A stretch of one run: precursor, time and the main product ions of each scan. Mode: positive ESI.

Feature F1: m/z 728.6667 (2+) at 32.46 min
m/z (Th):
58.8742; 72.2064; 103.1002; 105.0698; 117.0698; 122.0966; 131.0856; 144.4971; 145.1013; 168.7503; 179.5500; 215.3248; 355.2989; 364.3638; 382.3077; 382.3831; 384.3256; 386.3413; 387.3440; 401.3527; 484.1283; 665.5963
rel_int:
4; 5; 5; 42; 11; 7; 18; 4; 5; 5; 5; 5; 26; 5; 6; 6; 100; 43; 6; 48; 6; 10

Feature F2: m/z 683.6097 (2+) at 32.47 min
m/z (Th):
100.1120; 101.1154; 105.0698; 117.0697; 117.1386; 131.0856; 143.0856; 145.1012; 173.1321; 201.1632; 355.2988; 364.3569; 365.3608; 366.3627; 367.3009; 381.3844; 382.3867; 383.3900; 384.3254; 386.3405; 401.3522; 647.6349
rel_int:
56; 16; 34; 17; 9; 21; 4; 10; 4; 5; 15; 8; 16; 12; 4; 35; 78; 44; 100; 5; 30; 79

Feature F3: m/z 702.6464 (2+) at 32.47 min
m/z (Th):
105.0698; 106.0730; 117.0698; 118.0731; 122.0963; 131.0855; 132.0889; 143.0856; 145.1010; 146.1046; 159.1163; 173.1326; 355.2993; 356.3027; 358.3102; 367.2990; 368.3023; 384.3256; 385.3290; 401.3527; 402.3558; 666.5975
rel_int:
31; 6; 20; 4; 5; 23; 8; 4; 10; 4; 4; 4; 13; 14; 8; 7; 5; 79; 100; 34; 45; 12

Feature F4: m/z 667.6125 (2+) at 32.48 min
m/z (Th):
100.1120; 101.1153; 105.0699; 117.0698; 117.1385; 122.0966; 131.0854; 145.1012; 173.1315; 355.3002; 365.3586; 367.3737; 381.3850; 382.3870; 383.3922; 384.3265; 384.4015; 385.4063; 386.3411; 401.3523; 403.3673; 649.6505
rel_int:
42; 18; 91; 12; 8; 7; 19; 7; 5; 9; 7; 6; 16; 25; 26; 50; 30; 19; 100; 9; 7; 46

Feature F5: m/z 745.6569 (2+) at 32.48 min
m/z (Th):
59.0492; 60.0557; 60.0809; 105.0699; 106.0732; 117.0698; 122.0961; 131.0857; 145.1012; 173.1319; 355.2989; 367.2972; 384.3257; 385.3301; 386.3408; 387.3451; 401.3526; 402.3541; 403.3675; 404.3701; 665.5970; 668.6101
rel_int:
4; 6; 9; 36; 5; 9; 8; 12; 5; 4; 15; 4; 100; 21; 29; 34; 57; 13; 7; 10; 18; 5

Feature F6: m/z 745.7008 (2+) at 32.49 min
m/z (Th):
59.0604; 60.0557; 60.0809; 105.0698; 117.0695; 122.0961; 131.0856; 145.1008; 159.1164; 201.1637; 355.2995; 367.2989; 384.3256; 385.3285; 386.3402; 387.3445; 401.3527; 402.3551; 403.3675; 404.3705; 665.5973; 668.6118
rel_int:
4; 6; 9; 35; 11; 4; 15; 6; 3; 3; 13; 5; 100; 28; 32; 40; 62; 13; 6; 10; 17; 4

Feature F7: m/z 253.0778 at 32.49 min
m/z (Th):
108.9264; 116.9680; 126.9370; 132.9628; 150.9733; 168.9839; 193.0201; 211.0310
rel_int:
100; 3; 27; 29; 7; 78; 3; 10

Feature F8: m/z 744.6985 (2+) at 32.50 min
m/z (Th):
58.0654; 59.0605; 60.0558; 60.0810; 105.0698; 117.0699; 122.0965; 131.0854; 145.1015; 159.1169; 187.1480; 201.1628; 355.2974; 382.3084; 384.3258; 386.3412; 399.3358; 400.3594; 401.3521; 403.3688; 417.3476; 667.6158
rel_int:
3; 9; 6; 19; 45; 8; 7; 12; 5; 2; 3; 3; 10; 4; 67; 100; 6; 4; 33; 24; 3; 9

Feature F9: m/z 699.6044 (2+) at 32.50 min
m/z (Th):
91.9913; 95.0854; 105.0699; 117.0694; 120.0806; 122.0965; 131.0855; 145.1010; 155.0853; 157.1010; 159.1173; 187.1485; 355.2982; 365.2816; 382.3091; 384.3262; 399.3355; 400.3187; 400.3658; 401.3510; 417.3460; 663.5823
rel_int:
7; 6; 79; 18; 9; 23; 21; 9; 6; 5; 6; 6; 11; 7; 29; 100; 29; 13; 18; 38; 20; 11

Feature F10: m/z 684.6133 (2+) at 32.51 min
m/z (Th):
95.0855; 100.1118; 101.1153; 105.0698; 117.0696; 118.0732; 131.0854; 132.0888; 145.1012; 355.2997; 356.3021; 366.3645; 381.3839; 382.3875; 383.3901; 384.3253; 384.3918; 385.3291; 386.3432; 401.3516; 402.3552; 648.6368
rel_int:
8; 22; 10; 51; 22; 8; 24; 9; 13; 11; 16; 9; 12; 30; 34; 80; 16; 100; 20; 20; 34; 39

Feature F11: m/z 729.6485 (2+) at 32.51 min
m/z (Th):
105.0697; 117.0698; 122.0964; 131.0853; 145.1011; 159.1168; 173.1327; 201.1634; 355.2982; 383.3296; 384.2758; 384.3257; 385.3301; 386.3414; 387.3430; 395.3285; 401.3526; 402.3529; 403.3661; 412.3570; 429.3820; 693.6208
rel_int:
52; 23; 8; 22; 11; 6; 4; 7; 12; 7; 5; 100; 14; 42; 8; 5; 45; 8; 10; 58; 24; 8

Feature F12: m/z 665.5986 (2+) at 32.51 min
m/z (Th):
55.0545; 83.0856; 100.1120; 105.0701; 117.1385; 364.3567; 366.3725; 381.3834; 383.3992; 383.4505; 384.3260; 647.6441
rel_int:
3; 6; 93; 2; 20; 23; 24; 100; 98; 2; 4; 62

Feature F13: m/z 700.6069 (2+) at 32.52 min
m/z (Th):
55.0181; 89.0053; 105.0698; 106.0731; 117.0698; 122.0964; 131.0857; 143.0159; 355.2995; 356.3040; 358.3085; 382.3111; 383.3120; 384.3262; 385.3288; 386.3424; 399.3364; 400.3498; 401.3539; 402.3564; 403.3670; 418.3480
rel_int:
12; 11; 100; 18; 20; 23; 21; 20; 16; 10; 16; 19; 21; 64; 59; 72; 17; 16; 36; 28; 12; 12

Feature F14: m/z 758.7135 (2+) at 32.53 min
m/z (Th):
58.0653; 74.0964; 91.9921; 105.0698; 117.0698; 131.0855; 145.1014; 201.1640; 273.7235; 355.2989; 367.3002; 384.3254; 386.3398; 401.3517; 403.3603; 414.3722; 431.3990; 440.6736; 499.9408; 595.5136; 654.1616; 657.9060
rel_int:
13; 100; 3; 28; 8; 7; 3; 3; 3; 10; 4; 51; 12; 22; 3; 41; 10; 3; 3; 3; 3; 3

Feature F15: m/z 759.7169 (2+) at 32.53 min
m/z (Th):
58.0653; 59.0606; 74.0964; 75.0995; 97.0758; 105.0698; 122.0961; 128.0779; 132.9551; 210.0363; 214.8893; 384.3251; 385.3298; 387.3431; 390.1441; 398.1168; 401.3515; 402.3539; 414.3723; 415.3757; 776.1996; 784.2792
rel_int:
5; 100; 57; 4; 5; 11; 5; 4; 4; 4; 4; 18; 16; 4; 4; 4; 8; 10; 14; 15; 4; 5

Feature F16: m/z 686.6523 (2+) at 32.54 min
m/z (Th):
95.0855; 105.0698; 106.0732; 109.1012; 117.0698; 122.0965; 131.0854; 132.0887; 145.1011; 187.1482; 355.2974; 356.3007; 368.3025; 384.3254; 385.3291; 386.3411; 387.3446; 401.3521; 402.3552; 403.3676; 404.3710; 668.6110
rel_int:
4; 93; 16; 3; 12; 10; 16; 4; 7; 3; 5; 8; 3; 34; 55; 86; 100; 10; 14; 12; 14; 4

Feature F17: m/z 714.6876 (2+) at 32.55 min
m/z (Th):
58.0652; 74.0963; 105.0698; 106.0731; 117.0695; 122.0964; 131.0855; 132.0888; 358.3100; 384.3268; 385.3286; 386.3413; 387.3442; 401.3542; 402.3551; 403.3663; 414.3729; 415.3754; 431.3976; 432.3993; 584.7039; 654.6647
rel_int:
4; 4; 77; 7; 7; 8; 9; 3; 5; 28; 21; 100; 5; 12; 5; 15; 35; 39; 5; 3; 3; 3

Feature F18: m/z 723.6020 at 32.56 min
m/z (Th):
59.0493; 59.0606; 65.9668; 72.9190; 77.9350; 79.0558; 91.9916; 118.8590; 339.0722; 345.7666; 495.2664; 499.5121; 612.9358; 682.5992; 723.5997
rel_int:
2; 3; 1; 1; 1; 1; 2; 1; 1; 1; 2; 2; 1; 1; 100

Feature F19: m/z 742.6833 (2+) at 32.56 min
m/z (Th):
58.0653; 74.0962; 85.1575; 105.0700; 117.0699; 122.0962; 131.0856; 140.0134; 155.0505; 168.2777; 206.5185; 215.1823; 235.7134; 247.2823; 286.2151; 349.0472; 384.3263; 386.3412; 401.3528; 403.3670; 414.3687; 468.9213
rel_int:
88; 19; 6; 38; 9; 8; 9; 5; 5; 6; 5; 5; 5; 6; 6; 6; 54; 100; 36; 24; 7; 5

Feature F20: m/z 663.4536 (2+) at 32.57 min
m/z (Th):
57.0699; 60.2618; 75.8690; 76.1393; 100.1119; 102.7726; 117.1388; 200.2339; 243.8631; 250.3266; 327.0761; 356.7637; 364.3567; 381.3831; 381.4309; 383.1399; 439.2029; 495.2650; 551.3277; 607.3859; 626.6702; 645.6257
rel_int:
7; 3; 2; 2; 30; 2; 6; 2; 3; 2; 4; 3; 13; 56; 4; 16; 47; 100; 35; 9; 3; 19

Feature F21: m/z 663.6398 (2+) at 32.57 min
m/z (Th):
50.9017; 53.3164; 57.0699; 83.0854; 100.1119; 103.1774; 117.1386; 121.0351; 146.3852; 205.8768; 293.8647; 327.0757; 356.0388; 364.3567; 381.3835; 383.1400; 439.2023; 495.2654; 499.2651; 551.3276; 607.3889; 645.6271
rel_int:
3; 3; 5; 4; 38; 3; 7; 3; 4; 3; 3; 6; 4; 16; 81; 19; 57; 100; 4; 49; 11; 28

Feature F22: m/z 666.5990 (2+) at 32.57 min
m/z (Th):
55.0545; 57.0700; 83.0854; 95.0858; 100.1119; 101.1153; 105.0701; 117.0699; 117.1385; 118.1418; 131.0850; 364.3553; 365.3608; 366.3721; 367.3763; 381.3835; 382.3865; 383.3990; 384.4022; 648.6473
rel_int:
2; 2; 6; 2; 100; 19; 3; 2; 25; 4; 2; 12; 18; 14; 18; 51; 72; 56; 74; 90

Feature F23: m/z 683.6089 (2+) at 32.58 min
m/z (Th):
81.0697; 100.1119; 101.1152; 105.0698; 117.0697; 117.1385; 131.0854; 145.1006; 173.1331; 355.2981; 364.3554; 365.3605; 366.3625; 367.2976; 381.3835; 382.3864; 383.3896; 384.3256; 386.3404; 401.3522; 645.6342; 647.6352
rel_int:
4; 57; 16; 37; 18; 11; 24; 9; 4; 15; 10; 22; 13; 5; 38; 84; 48; 100; 6; 31; 4; 79

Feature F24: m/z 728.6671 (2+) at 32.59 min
m/z (Th):
60.0809; 67.3890; 70.8596; 91.9912; 94.1043; 95.0858; 100.1117; 105.0697; 117.0698; 131.0855; 263.9853; 270.3703; 355.2990; 382.3849; 384.3258; 386.3402; 387.3479; 401.3518; 403.3681; 596.8458; 665.5887; 697.5682
rel_int:
5; 4; 4; 8; 4; 5; 5; 35; 15; 16; 4; 4; 7; 7; 100; 31; 5; 45; 12; 6; 12; 5

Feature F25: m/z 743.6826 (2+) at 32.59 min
m/z (Th):
53.5149; 58.0654; 59.0606; 73.6681; 74.0966; 77.0100; 89.6033; 95.2090; 98.5866; 105.0700; 179.4301; 384.3251; 385.3287; 386.3400; 387.3447; 402.3553; 404.3705; 651.1147
rel_int:
6; 49; 100; 7; 12; 6; 7; 7; 7; 25; 8; 31; 21; 37; 26; 8; 9; 9

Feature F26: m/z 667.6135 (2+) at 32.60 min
m/z (Th):
100.1120; 101.1153; 105.0698; 117.0698; 117.1385; 122.0962; 131.0854; 145.1010; 355.2985; 365.3599; 366.3646; 367.3727; 381.3840; 382.3869; 383.3928; 384.3253; 384.4025; 385.4056; 386.3414; 401.3518; 403.3682; 649.6516
rel_int:
48; 13; 100; 16; 11; 8; 19; 8; 8; 8; 8; 10; 19; 28; 29; 40; 35; 24; 94; 6; 6; 37

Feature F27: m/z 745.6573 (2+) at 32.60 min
m/z (Th):
60.0557; 60.0809; 105.0699; 117.0699; 122.0961; 131.0854; 145.1011; 201.1640; 355.2992; 356.3019; 367.2990; 384.2755; 384.3254; 385.3299; 386.3409; 387.3448; 401.3521; 402.3555; 403.3661; 404.3716; 665.5956; 668.6104
rel_int:
5; 9; 38; 11; 5; 13; 8; 5; 13; 5; 5; 5; 100; 25; 37; 39; 60; 15; 9; 11; 19; 7

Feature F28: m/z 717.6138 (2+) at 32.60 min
m/z (Th):
105.0698; 117.0696; 122.0964; 131.0857; 145.1016; 355.2987; 358.3086; 359.3131; 372.3255; 382.3095; 384.3254; 385.3295; 386.3409; 387.3452; 399.3371; 400.3194; 401.3521; 402.3564; 403.3666; 404.3696; 417.3470; 663.5809
rel_int:
100; 19; 20; 21; 7; 17; 10; 8; 21; 23; 98; 29; 29; 35; 27; 15; 37; 10; 8; 8; 32; 11

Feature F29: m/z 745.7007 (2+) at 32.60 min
m/z (Th):
59.0604; 60.0557; 60.0810; 105.0699; 106.0731; 117.0702; 122.0962; 131.0855; 143.0851; 145.1006; 355.3008; 367.2973; 384.3257; 385.3277; 386.3415; 387.3448; 401.3524; 402.3555; 403.3676; 404.3703; 665.5989; 668.6071
rel_int:
4; 4; 9; 38; 4; 11; 5; 12; 3; 5; 14; 4; 100; 27; 28; 38; 68; 11; 7; 7; 17; 5

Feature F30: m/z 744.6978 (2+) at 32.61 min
m/z (Th):
59.0605; 60.0558; 60.0809; 91.9984; 105.0698; 117.0697; 120.0805; 122.0964; 131.0854; 145.1012; 355.2998; 367.3006; 382.3100; 384.3257; 386.3410; 388.3498; 399.3359; 400.3167; 401.3520; 403.3676; 663.5750; 667.6117
rel_int:
11; 8; 17; 3; 52; 8; 2; 9; 12; 6; 10; 3; 4; 66; 100; 2; 5; 3; 34; 26; 3; 6

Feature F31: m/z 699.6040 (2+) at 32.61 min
m/z (Th):
69.0698; 105.0008; 105.0698; 117.0700; 122.0966; 131.0857; 143.0860; 144.0642; 145.1011; 159.1172; 171.1171; 187.1479; 355.2998; 367.3006; 382.3090; 384.3259; 399.3364; 400.3192; 400.3651; 401.3525; 417.3466; 663.5806
rel_int:
5; 6; 80; 13; 17; 22; 5; 4; 9; 8; 6; 5; 14; 6; 34; 100; 37; 13; 22; 36; 14; 14

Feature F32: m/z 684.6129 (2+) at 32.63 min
m/z (Th):
100.1120; 101.1154; 105.0698; 106.0727; 117.0698; 131.0854; 132.0888; 145.1010; 355.2991; 356.3044; 365.3623; 366.3632; 381.3828; 382.3862; 383.3901; 384.3252; 384.3856; 385.3287; 386.3410; 401.3512; 402.3548; 648.6373
rel_int:
30; 12; 57; 7; 21; 32; 10; 11; 10; 14; 10; 13; 11; 32; 38; 77; 16; 100; 18; 27; 28; 43

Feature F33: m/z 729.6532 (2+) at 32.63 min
m/z (Th):
95.0857; 105.0698; 117.0697; 122.0967; 131.0855; 145.1013; 159.1166; 173.1323; 187.1484; 201.1629; 215.1793; 355.3003; 367.2992; 383.3303; 384.3254; 385.3305; 386.3412; 401.3519; 403.3658; 412.3568; 429.3828; 693.6266
rel_int:
5; 56; 26; 6; 34; 10; 5; 7; 7; 4; 6; 14; 9; 8; 100; 18; 47; 46; 6; 70; 34; 8

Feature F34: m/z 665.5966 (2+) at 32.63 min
m/z (Th):
55.0545; 83.0857; 100.1120; 105.0698; 117.1385; 364.3568; 366.3723; 381.3834; 383.3992; 384.3249; 647.6447
rel_int:
2; 6; 94; 2; 22; 25; 25; 100; 90; 3; 62

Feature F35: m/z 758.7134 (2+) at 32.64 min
m/z (Th):
58.0652; 59.0494; 61.7304; 74.0964; 91.9925; 105.0699; 105.8256; 112.9916; 117.0694; 131.0857; 212.1394; 271.8591; 355.3000; 384.3254; 386.3401; 401.3526; 407.7355; 414.3720; 428.0043; 431.3987; 601.4529; 665.5989
rel_int:
10; 4; 3; 100; 4; 24; 3; 3; 7; 10; 3; 3; 6; 49; 11; 29; 3; 50; 3; 10; 3; 4

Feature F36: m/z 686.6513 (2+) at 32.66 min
m/z (Th):
105.0698; 106.0731; 117.0699; 118.0732; 122.0964; 131.0855; 132.0890; 143.0854; 145.1009; 187.1484; 201.1641; 355.2950; 356.3029; 384.3251; 385.3289; 386.3411; 387.3446; 401.3525; 402.3560; 403.3681; 404.3721; 668.6141
rel_int:
93; 17; 13; 3; 9; 16; 4; 3; 6; 3; 3; 6; 6; 33; 53; 90; 100; 10; 16; 12; 14; 5

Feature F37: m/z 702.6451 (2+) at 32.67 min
m/z (Th):
105.0698; 106.0730; 117.0697; 118.0734; 122.0961; 131.0854; 132.0885; 143.0851; 145.1010; 159.1168; 187.1482; 201.1635; 355.2984; 356.3023; 358.3095; 367.2991; 368.3017; 384.3255; 385.3288; 401.3518; 402.3551; 666.6024
rel_int:
35; 7; 19; 6; 5; 25; 7; 3; 10; 4; 4; 3; 12; 13; 8; 5; 6; 80; 100; 32; 42; 12

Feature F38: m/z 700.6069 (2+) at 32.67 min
m/z (Th):
95.0854; 105.0698; 106.0730; 115.0206; 117.0702; 122.0965; 131.0854; 143.0161; 143.0852; 355.2993; 356.3029; 382.3091; 383.3119; 384.3248; 385.3296; 386.3406; 399.3390; 400.3461; 401.3581; 402.3539; 403.3680; 664.5815
rel_int:
11; 100; 15; 9; 15; 19; 17; 17; 11; 9; 9; 17; 18; 63; 57; 69; 10; 9; 28; 20; 12; 9

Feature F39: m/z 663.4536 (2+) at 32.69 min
m/z (Th):
57.0700; 75.3100; 76.9560; 100.1120; 117.1386; 119.5948; 130.0925; 181.9763; 262.3004; 318.0796; 327.0770; 364.3572; 381.3835; 383.1387; 439.2031; 495.2654; 551.3279; 607.3901; 645.6275
rel_int:
7; 2; 2; 27; 7; 2; 2; 2; 3; 3; 3; 12; 59; 20; 47; 100; 40; 11; 22

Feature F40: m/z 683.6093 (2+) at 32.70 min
m/z (Th):
100.1120; 101.1152; 105.0698; 117.0698; 117.1383; 122.0965; 131.0853; 145.1010; 159.1168; 173.1327; 355.3000; 364.3568; 365.3593; 366.3642; 367.2990; 381.3832; 382.3868; 383.3894; 384.3256; 386.3409; 401.3521; 647.6348
rel_int:
54; 16; 33; 16; 9; 4; 19; 7; 4; 4; 13; 7; 18; 12; 4; 34; 75; 46; 100; 5; 31; 79

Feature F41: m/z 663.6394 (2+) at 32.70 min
m/z (Th):
57.0699; 61.1577; 84.4908; 85.4346; 92.6631; 97.2419; 100.1120; 117.1385; 140.3102; 364.3571; 381.3835; 383.1396; 383.3986; 420.9742; 439.2038; 493.9448; 495.2657; 499.7222; 551.3283; 575.0845; 607.3884; 645.6267
rel_int:
7; 3; 3; 3; 3; 3; 41; 10; 3; 17; 68; 20; 4; 4; 55; 3; 100; 3; 36; 3; 8; 26

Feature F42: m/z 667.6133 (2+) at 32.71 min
m/z (Th):
100.1118; 101.1153; 105.0697; 117.0697; 117.1388; 131.0853; 145.1007; 355.2972; 364.3568; 365.3597; 366.3663; 367.3738; 381.3824; 382.3865; 383.3945; 384.3259; 384.4019; 385.4041; 386.3412; 401.3519; 403.3675; 649.6500
rel_int:
44; 14; 84; 13; 10; 18; 9; 7; 7; 6; 6; 8; 19; 32; 32; 49; 33; 18; 100; 7; 6; 44

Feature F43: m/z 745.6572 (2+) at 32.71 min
m/z (Th):
59.0605; 60.0557; 60.0809; 105.0698; 106.0733; 117.0697; 122.0966; 131.0856; 145.1015; 173.1325; 355.2981; 356.3018; 384.2758; 384.3254; 385.3294; 386.3406; 387.3453; 401.3527; 402.3563; 403.3678; 404.3702; 665.5954
rel_int:
4; 6; 8; 38; 6; 13; 7; 15; 6; 5; 12; 4; 5; 100; 20; 30; 36; 56; 10; 7; 9; 19

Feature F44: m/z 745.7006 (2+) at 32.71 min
m/z (Th):
60.0810; 105.0698; 106.0730; 117.0697; 122.0962; 131.0853; 145.1012; 159.1170; 173.1320; 355.2987; 367.2984; 384.3256; 385.3287; 386.3412; 387.3460; 401.3024; 401.3523; 402.3569; 403.3664; 404.3712; 665.5986; 668.6129
rel_int:
9; 36; 4; 11; 5; 16; 6; 3; 4; 13; 3; 100; 27; 34; 32; 4; 53; 12; 8; 10; 15; 4

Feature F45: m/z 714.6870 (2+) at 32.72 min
m/z (Th):
58.0653; 95.0855; 105.0697; 106.0732; 117.0695; 122.0965; 131.0854; 145.1014; 355.2987; 358.3091; 384.3257; 385.3295; 386.3412; 387.3456; 401.3517; 402.3527; 403.3664; 413.3572; 414.3724; 415.3759; 431.4042; 432.4042
rel_int:
3; 3; 69; 7; 5; 8; 7; 3; 3; 5; 22; 20; 100; 6; 7; 5; 15; 4; 29; 37; 4; 7

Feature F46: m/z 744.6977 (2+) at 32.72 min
m/z (Th):
58.0653; 59.0492; 59.0605; 60.0558; 60.0809; 105.0697; 117.0696; 122.0963; 131.0855; 145.1010; 159.1169; 355.2992; 382.3089; 384.3255; 386.3410; 387.3413; 399.3364; 401.3012; 401.3514; 403.3681; 417.3455; 667.6099
rel_int:
3; 3; 11; 8; 16; 47; 9; 5; 12; 5; 2; 11; 5; 72; 100; 3; 4; 3; 39; 23; 3; 11

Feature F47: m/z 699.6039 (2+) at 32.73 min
m/z (Th):
91.0542; 105.0002; 105.0698; 117.0697; 120.0803; 122.0965; 131.0854; 143.0853; 145.1012; 187.1469; 320.8042; 353.2839; 355.2994; 382.3084; 384.3261; 386.3413; 399.3353; 400.3182; 400.3644; 401.3520; 417.3438; 663.5834
rel_int:
6; 8; 91; 20; 5; 21; 30; 7; 11; 7; 5; 10; 14; 43; 100; 7; 31; 14; 27; 42; 24; 12

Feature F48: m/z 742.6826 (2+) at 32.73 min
m/z (Th):
52.4319; 53.7821; 58.0653; 60.2939; 72.5627; 74.0965; 83.4975; 84.9839; 105.0697; 117.0696; 122.0961; 131.0854; 151.6488; 184.6096; 221.3704; 243.5410; 384.3253; 386.3409; 401.3517; 403.3658; 414.3716; 444.9277
rel_int:
6; 6; 100; 5; 6; 17; 6; 7; 52; 11; 9; 14; 7; 7; 7; 6; 73; 96; 44; 18; 13; 9

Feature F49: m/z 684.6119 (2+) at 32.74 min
m/z (Th):
100.1119; 101.1156; 105.0697; 106.0732; 117.0697; 122.0960; 131.0854; 132.0884; 145.1009; 355.2985; 356.3012; 365.3599; 381.3841; 382.3868; 383.3900; 384.3251; 384.3918; 385.3289; 386.3404; 401.3513; 402.3561; 648.6387
rel_int:
36; 11; 60; 11; 29; 10; 38; 10; 11; 11; 13; 9; 13; 39; 42; 88; 16; 100; 22; 28; 41; 49

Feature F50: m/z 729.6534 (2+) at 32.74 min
m/z (Th):
105.0698; 117.0697; 122.0967; 131.0854; 145.1009; 155.0845; 159.1168; 201.1637; 355.3008; 367.2970; 383.3315; 384.3256; 385.3267; 386.3414; 387.3449; 395.3311; 401.3520; 402.3539; 403.3665; 412.3566; 429.3839; 693.6298
rel_int:
60; 27; 6; 30; 12; 6; 8; 6; 17; 6; 7; 100; 14; 42; 8; 6; 43; 9; 12; 60; 28; 7

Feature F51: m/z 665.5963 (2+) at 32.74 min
m/z (Th):
55.0543; 83.0855; 100.1119; 117.1384; 364.3567; 366.3727; 381.3834; 383.3989; 384.3250; 647.6436
rel_int:
2; 5; 100; 19; 23; 23; 89; 96; 4; 64

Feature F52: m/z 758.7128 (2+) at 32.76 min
m/z (Th):
55.4228; 58.0654; 74.0964; 77.5585; 105.0697; 117.0699; 122.0962; 131.0856; 198.9914; 214.3509; 274.0147; 302.5073; 355.2982; 384.3262; 386.3406; 401.3519; 403.3664; 413.6785; 414.3729; 431.3970; 665.5956; 695.4778
rel_int:
3; 13; 100; 3; 23; 7; 9; 9; 3; 3; 3; 3; 8; 48; 8; 28; 3; 3; 39; 7; 4; 3

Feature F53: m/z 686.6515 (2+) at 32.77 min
m/z (Th):
95.0855; 105.0698; 106.0731; 117.0697; 118.0733; 122.0963; 131.0856; 132.0889; 145.1012; 355.2989; 356.3023; 367.2998; 368.3023; 384.3252; 385.3286; 386.3411; 387.3445; 401.3517; 402.3556; 403.3670; 404.3700; 668.6160
rel_int:
3; 85; 17; 11; 4; 9; 17; 4; 6; 6; 8; 3; 3; 36; 52; 90; 100; 9; 15; 13; 14; 3

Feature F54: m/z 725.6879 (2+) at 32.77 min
m/z (Th):
53.9664; 59.0492; 60.1821; 60.9870; 62.0245; 63.7636; 85.4089; 91.9978; 100.1119; 117.1391; 144.2536; 215.0288; 218.9600; 244.9341; 271.4404; 364.3538; 381.3832; 484.1397; 645.6295
rel_int:
3; 5; 3; 3; 3; 4; 4; 9; 41; 6; 5; 5; 5; 4; 4; 21; 100; 5; 64

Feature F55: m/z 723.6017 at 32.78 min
m/z (Th):
59.0493; 59.0606; 60.0809; 149.0223; 170.9799; 271.7682; 326.3467; 365.7687; 439.6868; 495.2667; 723.5996
rel_int:
2; 3; 1; 1; 1; 1; 1; 1; 1; 2; 100

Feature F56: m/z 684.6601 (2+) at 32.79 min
m/z (Th):
100.1120; 101.1155; 105.0698; 106.0732; 117.0699; 122.0962; 131.0855; 132.0887; 145.1012; 355.2981; 356.3034; 366.3623; 381.3844; 382.3867; 383.3899; 384.3257; 384.3926; 385.3288; 386.3424; 401.3537; 402.3553; 648.6391
rel_int:
24; 9; 49; 9; 22; 11; 33; 7; 10; 8; 11; 7; 9; 32; 36; 79; 13; 100; 25; 22; 30; 40

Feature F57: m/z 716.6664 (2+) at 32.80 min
m/z (Th):
59.0492; 97.1007; 105.0698; 106.0728; 117.0699; 122.0960; 131.0852; 145.1010; 171.1166; 355.3002; 358.3096; 372.3239; 375.3362; 384.3257; 386.3412; 387.3439; 388.3454; 401.3520; 403.3684; 592.2986; 667.6103
rel_int:
2; 2; 55; 3; 8; 10; 11; 5; 3; 10; 16; 5; 5; 67; 100; 5; 3; 31; 26; 2; 8

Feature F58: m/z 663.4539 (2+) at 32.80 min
m/z (Th):
57.0699; 71.1366; 91.0492; 100.1120; 101.7466; 117.1387; 121.0058; 167.9620; 223.4929; 327.0746; 341.6138; 364.3543; 381.3842; 383.1396; 439.2030; 452.1773; 482.9799; 495.2652; 551.3265; 607.3893; 645.6300
rel_int:
6; 2; 2; 37; 2; 8; 3; 3; 2; 5; 3; 16; 58; 18; 60; 3; 3; 100; 36; 11; 20

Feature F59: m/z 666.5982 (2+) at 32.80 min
m/z (Th):
55.0544; 81.0699; 83.0854; 100.1120; 101.1154; 105.0698; 117.1385; 118.1420; 364.3565; 365.3600; 366.3732; 367.3756; 381.3833; 382.3867; 383.3990; 384.3237; 384.4023; 385.3279; 648.6480
rel_int:
2; 2; 6; 100; 17; 2; 24; 4; 13; 19; 13; 15; 53; 75; 55; 3; 65; 4; 74

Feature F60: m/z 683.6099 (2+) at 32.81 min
m/z (Th):
83.0856; 100.1120; 101.1155; 105.0698; 117.0698; 117.1391; 131.0856; 145.1010; 187.1484; 201.1636; 355.2993; 364.3551; 365.3599; 366.3624; 367.2975; 381.3837; 382.3867; 383.3904; 384.3257; 386.3422; 401.3528; 647.6357
rel_int:
4; 49; 15; 36; 17; 8; 26; 10; 4; 5; 15; 11; 18; 14; 6; 36; 71; 49; 100; 4; 29; 75

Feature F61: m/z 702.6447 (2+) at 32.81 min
m/z (Th):
105.0698; 106.0731; 117.0696; 118.0732; 122.0961; 131.0855; 132.0887; 143.0852; 145.1012; 159.1166; 173.1321; 187.1480; 201.1639; 355.2980; 356.3032; 358.3107; 368.3050; 384.3256; 385.3289; 401.3524; 402.3557; 666.6005
rel_int:
34; 9; 18; 4; 6; 22; 7; 4; 8; 4; 5; 4; 4; 10; 14; 10; 5; 76; 100; 38; 45; 12

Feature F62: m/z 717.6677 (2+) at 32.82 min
m/z (Th):
105.0698; 106.0733; 117.0697; 122.0965; 131.0853; 145.1012; 355.2973; 358.3101; 372.3239; 382.3113; 384.3257; 385.3287; 386.3403; 387.3445; 399.3373; 400.3199; 401.3527; 402.3546; 403.3671; 404.3698; 417.3474; 663.5760
rel_int:
100; 6; 19; 17; 25; 11; 13; 9; 21; 24; 93; 24; 30; 33; 17; 17; 42; 9; 7; 6; 29; 9

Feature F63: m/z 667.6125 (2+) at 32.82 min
m/z (Th):
83.0855; 100.1120; 101.1153; 105.0698; 117.0700; 117.1384; 122.0965; 131.0854; 145.1004; 355.3000; 365.3600; 367.3744; 381.3825; 382.3872; 383.3938; 384.3257; 384.4005; 385.4053; 386.3413; 401.3513; 403.3672; 649.6500
rel_int:
6; 53; 18; 100; 13; 11; 11; 19; 8; 11; 10; 8; 17; 33; 29; 43; 28; 23; 99; 8; 6; 47

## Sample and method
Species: Homo sapiens
Mass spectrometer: Thermo Q Exactive Orbitrap
Preparation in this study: Cells washed with saline, scraped into cold methanol with internal standards; polar lipids analysed on a C18 column (A549 also on C30), positive mode, Q Exactive Orbitrap, full scan 220-2500 m/z at 140,000 resolution.
Strain: A549
Material: lung cancer cells
Method: reversed phase C30, positive mode
Time: 24 hours
Genotype: wild type
Dataset: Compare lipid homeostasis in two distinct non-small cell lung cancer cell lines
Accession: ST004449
